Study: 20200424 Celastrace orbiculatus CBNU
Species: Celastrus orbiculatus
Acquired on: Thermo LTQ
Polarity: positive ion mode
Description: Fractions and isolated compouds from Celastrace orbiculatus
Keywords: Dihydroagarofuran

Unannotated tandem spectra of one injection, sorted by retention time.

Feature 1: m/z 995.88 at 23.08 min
585.71|12.0 603.47|6.8 629.56|24.8
667.65|17.7 711.59|100.0 712.57|15.1
729.67|22.8 951.93|48.7 953.03|24.2
963.97|19.1

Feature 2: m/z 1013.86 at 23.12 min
729.66|6.2 964.02|5.9 965.03|2.6
969.91|17.8 970.83|4.7 995.87|100.0
996.86|37.1

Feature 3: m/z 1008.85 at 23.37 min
443.35|7.9 449.39|51.8 621.57|39.3
639.55|87.4 657.59|92.3 671.66|9.2
727.52|57.6 923.74|73.6 941.73|100.0
959.72|12.1

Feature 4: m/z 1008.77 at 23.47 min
443.39|10.3 449.41|39.8 603.53|7.8
621.58|38.8 639.55|87.4 657.58|87.0
727.59|43.5 905.64|12.5 923.83|64.4
941.71|100.0

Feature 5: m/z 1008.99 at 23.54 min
443.38|8.7 449.38|54.3 531.30|8.4
621.54|48.5 639.50|85.1 657.68|100.0
671.69|10.7 727.59|50.4 923.73|85.5
941.64|83.9

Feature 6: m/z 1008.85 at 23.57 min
443.44|11.2 449.37|44.3 515.41|9.1
603.56|12.8 621.59|34.1 639.52|93.1
657.65|100.0 727.67|46.4 923.85|50.4
941.69|86.7

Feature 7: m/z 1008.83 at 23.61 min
431.48|6.3 449.33|45.3 603.59|6.6
621.52|47.2 639.62|75.4 657.50|100.0
671.63|8.2 727.73|52.9 923.69|72.9
941.77|81.9

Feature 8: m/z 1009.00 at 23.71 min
449.29|47.4 603.66|8.8 621.65|44.8
639.50|77.0 657.64|100.0 671.63|8.7
727.61|49.6 923.78|64.7 941.77|97.5
959.80|11.1

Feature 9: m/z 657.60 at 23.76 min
259.35|4.9 411.40|5.4 445.43|6.2
449.37|15.3 513.27|8.3 533.65|4.7
603.69|7.0 613.73|6.7 621.68|14.2
639.59|100.0

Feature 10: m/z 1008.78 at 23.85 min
431.43|8.0 449.33|43.4 621.54|43.9
639.61|92.3 657.55|97.9 671.63|8.9
727.58|45.7 923.81|67.1 941.73|100.0
959.79|10.0

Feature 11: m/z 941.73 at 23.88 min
425.35|8.4 497.68|10.0 543.69|4.6
577.65|4.2 603.47|5.8 621.61|14.9
639.62|16.4 713.59|5.5 727.67|42.0
923.74|100.0

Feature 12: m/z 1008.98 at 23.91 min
449.33|47.6 497.48|7.0 531.38|8.1
621.62|48.5 639.52|83.3 657.56|97.9
727.68|49.0 923.71|68.4 941.70|100.0
959.77|9.5

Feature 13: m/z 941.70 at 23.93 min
269.33|5.9 367.37|4.6 439.60|3.6
465.69|4.2 497.31|4.4 621.58|12.2
639.52|11.5 657.50|4.8 727.78|41.9
923.71|100.0

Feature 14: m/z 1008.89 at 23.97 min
449.41|52.1 515.34|7.2 603.65|7.4
621.59|44.8 639.56|81.3 657.52|100.0
727.56|45.9 923.78|56.4 941.71|93.1
959.75|10.9

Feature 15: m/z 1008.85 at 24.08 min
429.33|7.6 449.33|41.8 515.46|7.0
621.55|41.8 639.51|84.0 657.57|100.0
727.61|46.6 923.77|67.6 941.70|80.6
959.85|7.3

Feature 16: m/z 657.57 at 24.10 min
233.12|4.5 425.49|10.1 443.54|6.5
449.48|10.3 451.37|6.0 469.48|5.8
513.48|10.5 613.83|4.6 621.59|20.4
639.62|100.0

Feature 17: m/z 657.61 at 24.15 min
249.23|7.1 331.40|6.2 389.57|7.1
425.62|10.2 443.48|12.1 449.44|7.3
513.61|8.0 613.55|9.8 621.41|13.3
639.56|100.0

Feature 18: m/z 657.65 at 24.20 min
393.37|7.3 425.50|10.4 429.51|6.9
443.57|9.0 449.32|12.2 513.49|9.6
595.51|7.3 613.60|7.8 621.61|13.1
639.65|100.0

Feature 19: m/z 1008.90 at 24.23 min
449.31|46.9 515.40|8.8 621.61|37.3
639.52|73.1 657.53|100.0 671.66|7.4
727.63|41.4 923.80|63.3 941.76|85.0
959.92|7.0

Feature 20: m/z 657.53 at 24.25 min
425.46|4.5 429.41|5.7 443.38|6.6
469.34|5.2 513.47|5.5 577.61|4.6
595.73|11.6 613.60|5.0 621.50|19.9
639.61|100.0

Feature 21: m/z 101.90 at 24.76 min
81.35|78.6 90.29|100.0 99.22|10.3
101.83|3.5
